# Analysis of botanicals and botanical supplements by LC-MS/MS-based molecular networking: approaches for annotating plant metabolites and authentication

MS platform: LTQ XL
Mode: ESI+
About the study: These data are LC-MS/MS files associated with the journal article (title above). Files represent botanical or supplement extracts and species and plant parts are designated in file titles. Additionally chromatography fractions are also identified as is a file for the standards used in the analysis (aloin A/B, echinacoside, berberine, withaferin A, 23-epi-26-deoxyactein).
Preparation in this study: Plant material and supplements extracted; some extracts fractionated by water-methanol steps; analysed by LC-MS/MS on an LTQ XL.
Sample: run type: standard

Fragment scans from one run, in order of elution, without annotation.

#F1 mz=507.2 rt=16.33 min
507.3 [7] | 493.2 [2]
492.1 [6] | 490.3 [14]
489.2 [100] | 480.2 [2]
479.2 [51] | 478.3 [3]
477.2 [6] | 461.2 [6]

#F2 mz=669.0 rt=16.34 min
659.4 [22] | 651.1 [44]
650.5 [16] | 649.2 [13]
633.3 [27] | 614.9 [15]
573.4 [34] | 549.3 [49]
507.2 [100] | 505.2 [24]

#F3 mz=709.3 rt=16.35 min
692.3 [34] | 691.4 [67]
651.5 [5] | 649.5 [7]
599.2 [5] | 548.2 [34]
547.3 [100] | 546.6 [23]
545.1 [12] | 457.3 [4]

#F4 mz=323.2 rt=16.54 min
305.2 [80] | 304.1 [19]
277.1 [22] | 265.1 [73]
263.1 [54] | 235.1 [35]
223.1 [24] | 217.0 [14]
209.0 [100] | 192.9 [17]

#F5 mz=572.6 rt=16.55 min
563.3 [100] | 561.5 [8]
541.6 [12] | 519.5 [19]
496.8 [7] | 484.2 [6]
409.5 [8] | 387.3 [8]
299.4 [7] | 221.2 [9]

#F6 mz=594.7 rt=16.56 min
594.6 [17] | 585.4 [100]
576.6 [14] | 571.2 [8]
547.4 [15] | 541.2 [10]
537.4 [10] | 528.4 [7]
519.4 [10] | 453.1 [13]

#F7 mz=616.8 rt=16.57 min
617.1 [9] | 607.3 [100]
599.4 [12] | 594.6 [8]
585.1 [10] | 563.2 [7]
519.2 [19] | 475.2 [18]
469.4 [7] | 299.4 [9]

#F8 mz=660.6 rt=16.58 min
660.6 [97] | 651.3 [100]
646.2 [10] | 642.2 [34]
632.1 [14] | 628.9 [17]
616.6 [18] | 585.1 [16]
541.2 [21] | 509.3 [13]

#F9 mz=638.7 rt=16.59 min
638.7 [99] | 629.5 [100]
585.3 [19] | 579.6 [9]
572.4 [10] | 541.3 [20]
540.1 [11] | 475.5 [18]
377.3 [16] | 351.3 [9]

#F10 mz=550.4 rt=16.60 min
541.2 [100] | 533.3 [8]
532.3 [10] | 497.3 [15]
491.3 [10] | 463.5 [8]
453.1 [13] | 409.4 [8]
365.2 [7] | 221.1 [8]

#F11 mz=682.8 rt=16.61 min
683.2 [17] | 682.5 [100]
674.1 [5] | 673.4 [34]
664.4 [9] | 629.4 [9]
607.3 [10] | 594.4 [5]
475.4 [5] | 419.1 [10]

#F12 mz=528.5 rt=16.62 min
519.3 [100] | 511.0 [15]
485.3 [17] | 464.4 [17]
462.5 [17] | 441.5 [14]
440.0 [27] | 381.3 [15]
369.1 [14] | 183.1 [19]

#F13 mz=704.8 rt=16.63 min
704.5 [100] | 695.4 [15]
687.5 [8] | 651.1 [7]
631.0 [4] | 626.8 [6]
606.5 [5] | 575.1 [5]
524.3 [8] | 399.5 [4]

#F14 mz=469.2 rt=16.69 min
469.4 [100] | 451.1 [23]
411.3 [14] | 409.2 [12]
339.3 [12] | 331.2 [12]
309.2 [11] | 267.1 [11]
243.0 [10] | 223.0 [10]

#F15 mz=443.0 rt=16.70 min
425.2 [100] | 424.3 [48]
383.3 [37] | 382.4 [44]
369.4 [46] | 311.2 [76]
295.1 [37] | 283.2 [45]
237.0 [48] | 223.1 [45]

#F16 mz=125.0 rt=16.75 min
124.9 [8] | 106.9 [96]
97.0 [100] | 83.9 [10]
82.9 [21] | 80.9 [17]
78.8 [9] | 68.9 [6]

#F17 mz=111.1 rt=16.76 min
111.1 [33] | 108.0 [17]
106.3 [4] | 99.2 [100]
93.0 [40] | 90.7 [6]
82.9 [62] | 69.0 [57]
67.1 [4] | 54.7 [2]

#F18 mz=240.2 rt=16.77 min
240.2 [62] | 222.1 [14]
221.2 [15] | 183.0 [100]
181.2 [13] | 122.9 [18]
109.0 [87] | 94.9 [80]
83.0 [20] | 81.0 [14]

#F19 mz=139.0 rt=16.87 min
139.0 [11] | 120.9 [100]
111.0 [34] | 96.9 [62]
95.0 [25] | 92.9 [13]
82.9 [3] | 81.0 [9]
78.9 [4] | 69.0 [3]

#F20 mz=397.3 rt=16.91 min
379.4 [67] | 365.2 [21]
339.2 [18] | 337.3 [21]
323.2 [33] | 309.3 [23]
283.1 [20] | 267.2 [63]
237.1 [62] | 209.0 [100]

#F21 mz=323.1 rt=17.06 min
305.1 [80] | 304.2 [27]
277.2 [19] | 265.2 [100]
263.2 [45] | 262.2 [59]
261.2 [18] | 235.1 [44]
209.1 [65] | 193.1 [23]

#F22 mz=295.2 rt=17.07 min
277.1 [100] | 259.0 [17]
249.1 [49] | 237.1 [88]
235.1 [31] | 221.1 [25]
207.0 [39] | 195.1 [36]
179.1 [19] | 123.0 [18]

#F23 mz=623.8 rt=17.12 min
623.4 [97] | 614.4 [100]
605.3 [33] | 579.7 [20]
573.2 [21] | 563.2 [33]
507.5 [25] | 505.5 [32]
365.2 [21] | 363.1 [21]

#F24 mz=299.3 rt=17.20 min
299.2 [29] | 281.1 [100]
263.1 [23] | 254.6 [26]
253.2 [39] | 241.1 [26]
238.0 [54] | 197.1 [13]
169.2 [16] | 108.9 [16]

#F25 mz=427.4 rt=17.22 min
409.1 [100] | 404.2 [63]
402.9 [94] | 339.4 [55]
315.1 [85] | 297.0 [51]
267.1 [64] | 237.1 [74]
203.0 [87] | 185.0 [70]

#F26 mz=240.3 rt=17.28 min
240.2 [61] | 222.2 [12]
198.9 [11] | 194.0 [21]
183.0 [63] | 123.0 [16]
109.0 [100] | 95.0 [79]
82.9 [18] | 81.0 [12]

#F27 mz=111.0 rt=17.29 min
111.0 [73] | 108.0 [49]
99.3 [76] | 98.6 [25]
92.9 [74] | 83.0 [100]
71.1 [6] | 69.0 [70]
67.0 [6] | 55.0 [10]

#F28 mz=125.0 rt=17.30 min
125.0 [14] | 106.9 [100]
96.9 [92] | 82.9 [20]
80.9 [8] | 78.8 [5]
68.9 [4]

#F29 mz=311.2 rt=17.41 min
293.2 [80] | 265.1 [17]
253.2 [25] | 251.2 [47]
237.1 [100] | 223.2 [18]
193.0 [19] | 181.1 [90]
137.1 [33] | 123.0 [50]

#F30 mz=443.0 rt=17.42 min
425.4 [35] | 424.4 [100]
385.3 [33] | 369.2 [55]
313.1 [41] | 311.2 [55]
295.1 [44] | 253.1 [41]
237.1 [42] | 209.1 [38]

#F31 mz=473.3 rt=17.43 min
455.4 [8] | 437.3 [14]
419.3 [13] | 401.3 [7]
325.3 [5] | 307.3 [5]
301.1 [100] | 283.1 [72]
265.2 [21] | 255.1 [11]

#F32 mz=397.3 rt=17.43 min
379.4 [86] | 339.2 [16]
337.1 [21] | 323.2 [25]
309.4 [17] | 267.0 [100]
237.1 [32] | 209.0 [68]
207.0 [19] | 193.0 [17]

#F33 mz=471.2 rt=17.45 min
453.3 [67] | 452.3 [37]
397.2 [50] | 382.4 [34]
341.2 [100] | 311.1 [34]
283.3 [56] | 281.2 [46]
267.2 [41] | 209.1 [63]

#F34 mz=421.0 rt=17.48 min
403.3 [100] | 402.3 [81]
375.3 [24] | 363.1 [73]
361.3 [62] | 360.3 [33]
341.1 [32] | 333.3 [37]
307.3 [41] | 291.3 [22]

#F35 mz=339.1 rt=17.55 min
321.2 [37] | 320.3 [15]
307.2 [10] | 281.2 [10]
279.1 [23] | 278.1 [12]
265.2 [42] | 251.2 [14]
209.1 [100] | 137.0 [28]

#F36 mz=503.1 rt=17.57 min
485.3 [27] | 471.4 [19]
467.4 [27] | 449.3 [13]
435.3 [33] | 417.3 [17]
399.3 [37] | 331.2 [100]
313.3 [71] | 299.2 [29]

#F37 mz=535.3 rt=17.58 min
517.3 [60] | 516.4 [13]
503.4 [86] | 502.8 [11]
485.2 [100] | 467.3 [28]
435.3 [12] | 431.2 [73]
413.4 [12] | 331.1 [21]

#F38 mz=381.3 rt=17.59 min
363.1 [100] | 323.3 [32]
321.1 [94] | 293.2 [52]
267.2 [28] | 251.0 [33]
233.2 [36] | 223.1 [66]
209.1 [59] | 179.1 [31]

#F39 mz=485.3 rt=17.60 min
467.3 [100] | 453.2 [20]
449.3 [20] | 435.4 [17]
417.3 [9] | 409.4 [6]
399.1 [6] | 355.3 [8]
313.3 [19] | 281.2 [10]

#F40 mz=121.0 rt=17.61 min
121.0 [27] | 108.5 [4]
105.0 [40] | 92.8 [100]
91.0 [2] | 78.8 [5]

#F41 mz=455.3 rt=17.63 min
437.3 [14] | 395.2 [10]
381.2 [22] | 367.2 [10]
325.3 [100] | 323.1 [9]
267.1 [58] | 251.2 [10]
211.1 [31] | 209.1 [20]

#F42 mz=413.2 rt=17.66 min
395.2 [33] | 394.2 [11]
381.2 [13] | 353.2 [18]
339.3 [24] | 325.3 [13]
283.2 [100] | 251.2 [11]
223.1 [91] | 209.1 [60]

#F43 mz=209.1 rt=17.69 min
191.1 [100] | 181.0 [13]
166.9 [32] | 163.1 [28]
153.1 [37] | 151.0 [17]
149.1 [22] | 135.0 [15]
121.0 [20] | 113.0 [15]

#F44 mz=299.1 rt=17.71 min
281.1 [100] | 280.4 [41]
271.1 [28] | 268.4 [31]
254.3 [44] | 252.9 [38]
239.3 [17] | 211.2 [53]
192.4 [19] | 98.9 [29]

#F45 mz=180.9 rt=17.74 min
163.1 [79] | 162.0 [19]
153.0 [13] | 139.0 [32]
138.1 [15] | 137.0 [14]
135.0 [27] | 122.9 [100]
122.1 [9] | 121.0 [22]

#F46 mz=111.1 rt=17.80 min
111.0 [37] | 108.0 [15]
99.2 [100] | 92.9 [41]
91.0 [4] | 82.9 [48]
80.8 [3] | 69.0 [41]
54.9 [4]

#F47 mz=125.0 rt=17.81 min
125.1 [5] | 107.0 [70]
96.9 [100] | 83.0 [16]
80.9 [9] | 78.8 [7]
69.0 [4]

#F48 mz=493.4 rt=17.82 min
476.4 [21] | 475.3 [100]
474.5 [27] | 449.5 [23]
435.4 [16] | 434.7 [15]
433.4 [59] | 431.5 [16]
405.4 [31] | 381.3 [18]

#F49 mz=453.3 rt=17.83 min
435.3 [100] | 417.3 [28]
395.2 [9] | 393.3 [13]
365.2 [9] | 323.1 [9]
293.2 [10] | 281.1 [7]
267.2 [11] | 209.0 [8]

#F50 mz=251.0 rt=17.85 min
235.9 [13] | 233.1 [90]
222.4 [13] | 221.2 [14]
209.2 [39] | 205.0 [28]
192.9 [100] | 191.1 [23]
181.2 [11] | 123.0 [14]

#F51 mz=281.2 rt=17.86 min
263.1 [79] | 253.2 [100]
252.1 [30] | 239.2 [37]
235.1 [81] | 221.1 [49]
197.1 [47] | 196.1 [47]
195.0 [25] | 193.1 [25]

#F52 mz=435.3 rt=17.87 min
417.3 [100] | 407.4 [9]
399.3 [24] | 389.3 [25]
371.4 [9] | 307.3 [7]
281.2 [23] | 279.1 [9]
267.1 [24] | 263.1 [13]

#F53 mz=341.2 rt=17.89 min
341.3 [32] | 323.3 [100]
309.0 [27] | 305.3 [40]
295.1 [24] | 283.4 [91]
281.3 [57] | 252.9 [48]
221.1 [24] | 211.0 [22]

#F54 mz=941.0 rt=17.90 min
922.7 [74] | 902.2 [100]
723.6 [44] | 665.4 [54]
626.6 [49] | 543.7 [47]
469.3 [74] | 411.5 [46]
402.2 [85] | 380.8 [42]

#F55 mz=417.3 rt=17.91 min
399.4 [100] | 389.3 [60]
375.6 [15] | 371.4 [31]
307.2 [16] | 293.2 [22]
263.2 [30] | 261.3 [15]
249.1 [17] | 221.1 [18]

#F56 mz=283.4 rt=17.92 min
283.1 [21] | 265.1 [100]
255.2 [59] | 254.1 [21]
241.2 [22] | 237.0 [59]
227.1 [19] | 223.1 [27]
197.1 [18] | 187.1 [22]

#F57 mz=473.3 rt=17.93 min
437.4 [23] | 419.4 [11]
401.3 [6] | 301.1 [49]
300.1 [53] | 299.2 [24]
283.2 [90] | 282.2 [100]
281.2 [63] | 175.1 [7]

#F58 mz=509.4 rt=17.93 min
509.2 [68] | 491.3 [100]
490.5 [32] | 451.5 [28]
450.8 [54] | 449.3 [57]
421.4 [36] | 395.3 [24]
394.6 [26] | 321.5 [25]

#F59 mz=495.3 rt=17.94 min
477.4 [24] | 476.3 [100]
451.3 [5] | 450.4 [23]
449.7 [6] | 435.4 [12]
432.6 [7] | 409.3 [9]
309.2 [4] | 239.1 [5]

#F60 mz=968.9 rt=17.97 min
962.9 [3] | 780.8 [3]
734.8 [3] | 733.6 [100]
733.0 [17] | 550.4 [3]
496.2 [5] | 495.4 [3]
472.3 [9] | 471.3 [25]

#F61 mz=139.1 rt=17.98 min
138.8 [10] | 121.0 [100]
113.9 [4] | 110.9 [31]
97.0 [69] | 94.9 [17]
92.9 [16] | 81.0 [6]
79.0 [5] | 68.9 [4]

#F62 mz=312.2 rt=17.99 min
303.3 [39] | 294.1 [100]
293.2 [51] | 283.3 [35]
253.1 [35] | 251.1 [37]
241.2 [31] | 211.3 [21]
181.0 [20] | 122.6 [23]

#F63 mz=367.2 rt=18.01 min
349.3 [65] | 348.4 [19]
309.2 [37] | 307.2 [51]
305.3 [19] | 293.2 [28]
279.3 [41] | 253.0 [18]
237.1 [100] | 123.0 [31]

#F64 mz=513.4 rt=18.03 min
513.6 [44] | 495.3 [62]
455.4 [34] | 453.5 [40]
439.3 [61] | 383.3 [100]
367.2 [39] | 325.2 [42]
323.2 [44] | 267.2 [67]

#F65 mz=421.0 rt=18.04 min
403.4 [84] | 402.6 [54]
385.2 [37] | 377.1 [23]
363.2 [100] | 361.4 [41]
360.4 [22] | 333.2 [80]
293.4 [24] | 219.2 [21]

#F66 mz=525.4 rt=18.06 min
525.3 [100] | 507.4 [58]
506.5 [29] | 481.6 [27]
465.4 [41] | 463.4 [24]
451.3 [26] | 367.4 [20]
353.0 [21] | 323.5 [23]

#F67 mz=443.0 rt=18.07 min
425.3 [58] | 424.2 [100]
410.3 [79] | 385.3 [59]
323.3 [36] | 295.1 [35]
283.2 [49] | 255.1 [53]
237.1 [36] | 223.1 [56]

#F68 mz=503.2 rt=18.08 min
485.3 [8] | 467.3 [12]
449.3 [8] | 435.3 [7]
417.3 [8] | 331.3 [100]
313.2 [64] | 295.2 [21]
281.3 [9] | 253.2 [5]

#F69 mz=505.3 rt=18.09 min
486.3 [11] | 468.4 [13]
418.3 [10] | 333.3 [15]
332.2 [100] | 331.2 [44]
315.2 [10] | 314.2 [55]
313.2 [27] | 296.2 [16]

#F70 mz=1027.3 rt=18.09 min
1008.7 [10] | 995.6 [6]
993.6 [11] | 913.6 [6]
827.5 [8] | 776.1 [6]
775.5 [100] | 774.5 [85]
525.5 [38] | 523.7 [13]

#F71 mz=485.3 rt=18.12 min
467.2 [100] | 453.3 [13]
449.4 [17] | 441.3 [12]
435.2 [12] | 431.5 [16]
425.3 [13] | 417.3 [13]
399.6 [10] | 297.3 [11]

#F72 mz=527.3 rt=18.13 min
509.3 [23] | 508.3 [100]
494.4 [28] | 464.3 [24]
425.6 [15] | 407.6 [17]
367.5 [14] | 325.1 [16]
297.3 [15] | 209.2 [17]

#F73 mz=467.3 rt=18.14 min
449.3 [100] | 435.3 [36]
431.4 [21] | 421.4 [14]
417.3 [37] | 409.3 [9]
407.3 [12] | 403.3 [9]
399.2 [16] | 389.3 [12]

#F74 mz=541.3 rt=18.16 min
523.4 [100] | 522.4 [96]
481.3 [75] | 339.3 [68]
329.5 [48] | 313.1 [49]
289.2 [75] | 283.2 [65]
237.2 [59] | 235.2 [59]

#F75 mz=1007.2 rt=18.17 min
755.3 [5] | 504.3 [71]
503.2 [100] | 486.4 [4]
485.1 [5] | 435.4 [5]
418.2 [4] | 332.4 [6]
331.2 [11] | 313.4 [4]

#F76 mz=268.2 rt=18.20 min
268.4 [44] | 250.2 [21]
211.3 [67] | 137.1 [21]
123.1 [38] | 111.1 [24]
109.0 [76] | 96.9 [36]
95.0 [100] | 80.9 [46]

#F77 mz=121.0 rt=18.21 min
121.1 [22] | 105.0 [38]
93.0 [100] | 90.9 [3]
78.9 [11]

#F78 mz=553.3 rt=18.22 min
536.5 [29] | 535.3 [100]
534.5 [28] | 507.5 [49]
495.4 [56] | 493.4 [39]
465.4 [42] | 439.2 [29]
423.3 [34] | 323.5 [38]

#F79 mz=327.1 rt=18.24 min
309.2 [71] | 308.1 [29]
269.2 [19] | 266.2 [18]
253.1 [58] | 239.2 [15]
196.9 [100] | 179.0 [21]
137.1 [84] | 122.9 [40]

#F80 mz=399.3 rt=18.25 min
381.4 [100] | 380.5 [13]
363.4 [12] | 353.4 [3]
339.2 [3] | 271.2 [3]
259.1 [7] | 253.1 [5]
241.2 [4] | 239.2 [3]

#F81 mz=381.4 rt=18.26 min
363.3 [100] | 345.2 [17]
323.1 [19] | 321.2 [49]
293.2 [27] | 267.3 [18]
253.2 [43] | 239.2 [15]
209.1 [19] | 199.2 [16]

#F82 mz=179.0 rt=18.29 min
161.0 [64] | 155.9 [5]
151.1 [13] | 136.9 [100]
133.0 [9] | 123.0 [8]
121.0 [19] | 119.0 [6]
109.0 [7] | 95.0 [5]

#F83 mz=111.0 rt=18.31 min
111.1 [41] | 108.4 [10]
107.6 [18] | 99.4 [100]
98.7 [57] | 92.9 [75]
90.5 [4] | 82.9 [72]
68.9 [83] | 67.1 [10]

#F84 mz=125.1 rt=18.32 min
125.0 [8] | 112.9 [2]
106.9 [84] | 96.9 [100]
82.9 [15] | 81.0 [8]
78.9 [4] | 68.9 [5]

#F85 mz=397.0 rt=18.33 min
379.3 [100] | 378.2 [16]
339.3 [10] | 323.1 [8]
309.2 [8] | 267.0 [12]
253.2 [8] | 237.1 [18]
209.1 [28] | 193.1 [7]

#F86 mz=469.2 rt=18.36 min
451.3 [72] | 450.2 [27]
433.3 [100] | 415.2 [48]
397.4 [26] | 339.1 [45]
295.1 [26] | 283.1 [28]
279.1 [36] | 263.1 [35]

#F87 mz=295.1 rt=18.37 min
277.2 [62] | 249.1 [21]
237.1 [100] | 235.2 [15]
207.1 [21] | 195.1 [17]
181.0 [10] | 179.1 [8]
165.1 [7] | 123.0 [10]

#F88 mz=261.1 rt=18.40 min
261.1 [49] | 252.3 [21]
243.1 [100] | 232.9 [57]
219.2 [25] | 215.1 [81]
203.1 [66] | 201.1 [27]
200.3 [23] | 146.9 [25]

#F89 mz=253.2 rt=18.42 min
253.0 [15] | 235.2 [100]
225.1 [97] | 217.2 [22]
207.1 [19] | 195.1 [54]
193.2 [45] | 179.0 [69]
137.0 [75] | 123.0 [86]

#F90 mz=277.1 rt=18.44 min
258.9 [65] | 241.2 [8]
235.2 [100] | 231.2 [8]
221.1 [11] | 219.2 [14]
217.1 [13] | 189.2 [10]
137.0 [8] | 123.0 [7]

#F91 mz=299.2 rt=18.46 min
282.2 [14] | 281.0 [100]
268.3 [49] | 263.1 [29]
254.1 [11] | 253.1 [17]
251.2 [10] | 240.4 [17]
239.3 [44] | 211.1 [12]

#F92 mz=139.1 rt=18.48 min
138.9 [19] | 121.0 [100]
113.8 [3] | 111.0 [31]
96.9 [64] | 95.0 [13]
93.0 [13] | 83.1 [3]
80.8 [6] | 79.0 [5]

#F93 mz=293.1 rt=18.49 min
275.3 [100] | 274.6 [18]
257.3 [6] | 247.3 [10]
235.1 [35] | 233.0 [31]
231.2 [23] | 205.1 [38]
177.0 [14] | 123.1 [8]

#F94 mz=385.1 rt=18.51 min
367.3 [19] | 366.2 [13]
311.2 [20] | 255.1 [100]
225.0 [8] | 209.2 [9]
183.1 [10] | 181.1 [9]
137.0 [12] | 123.1 [11]

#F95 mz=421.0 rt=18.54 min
403.3 [100] | 402.2 [38]
375.2 [18] | 363.3 [74]
361.3 [32] | 359.4 [20]
341.2 [51] | 333.2 [22]
318.5 [17] | 263.0 [17]

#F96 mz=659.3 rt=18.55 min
641.1 [55] | 599.5 [59]
598.6 [32] | 581.4 [78]
529.4 [19] | 467.4 [57]
449.5 [100] | 448.8 [18]
431.2 [66] | 413.4 [56]

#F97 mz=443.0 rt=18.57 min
425.4 [100] | 424.3 [48]
385.4 [73] | 369.3 [72]
312.2 [76] | 311.1 [59]
295.3 [69] | 283.2 [92]
253.1 [94] | 237.2 [86]

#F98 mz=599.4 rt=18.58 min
581.3 [92] | 563.3 [11]
469.4 [90] | 467.4 [59]
449.3 [86] | 431.3 [100]
413.4 [13] | 367.4 [11]
353.3 [12] | 337.2 [14]

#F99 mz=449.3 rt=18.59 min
431.3 [100] | 413.3 [20]
405.3 [10] | 403.4 [8]
391.4 [15] | 389.4 [8]
361.4 [11] | 337.3 [9]
335.2 [8] | 319.4 [7]

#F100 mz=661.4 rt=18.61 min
661.4 [71] | 642.2 [53]
601.4 [84] | 600.2 [73]
589.5 [68] | 583.6 [58]
582.4 [97] | 451.4 [86]
450.4 [100] | 432.4 [73]
